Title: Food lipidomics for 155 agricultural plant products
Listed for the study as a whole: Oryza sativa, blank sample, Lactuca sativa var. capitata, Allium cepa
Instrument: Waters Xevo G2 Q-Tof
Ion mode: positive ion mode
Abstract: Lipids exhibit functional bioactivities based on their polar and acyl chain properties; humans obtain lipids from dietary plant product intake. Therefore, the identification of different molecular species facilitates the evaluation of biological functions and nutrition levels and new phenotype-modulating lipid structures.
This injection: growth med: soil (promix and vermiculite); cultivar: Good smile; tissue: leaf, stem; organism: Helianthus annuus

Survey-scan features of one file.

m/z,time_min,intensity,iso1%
118.088,0.26,2.5e4,6
156.043,0.26,2.4e4,-
104.108,0.26,1.7e3,-
415.113,0.28,4.5e4,-
435.211,0.28,4.1e4,-
419.141,0.28,1.3e4,-
433.124,0.28,1.1e4,-
291.048,0.28,7.9e3,-
259.096,0.31,5.1e4,18
417.127,0.31,4.9e4,-
165.055,0.31,1.3e4,-
277.106,0.31,1.3e4,-
394.186,0.31,1.2e4,-
181.087,0.31,1.2e4,-
395.170,0.31,1.2e4,-
377.159,0.31,1.0e4,-
359.148,0.31,9.1e3,28
398.216,0.31,7.5e3,19
341.138,0.31,7.0e3,-
241.086,0.31,6.0e3,-
401.151,0.31,4.7e3,-
231.137,0.31,4.1e3,-
249.149,0.31,4.1e3,-
243.172,0.31,3.0e3,-
281.139,0.31,2.2e3,-
365.118,0.31,2.1e3,-
217.121,0.31,1.9e3,-
203.145,0.31,1.9e3,-
343.153,0.35,1.2e5,22
379.174,0.35,6.7e4,23
243.102,0.35,4.3e4,17
361.163,0.35,3.7e4,22
261.112,0.35,3.6e4,-
396.199,0.35,2.4e4,-
325.142,0.35,2.2e4,-
361.091,0.35,1.8e4,18
215.107,0.35,1.2e4,13
345.167,0.35,1.1e4,17
363.179,0.35,1.0e4,-
283.205,0.35,9.4e3,-
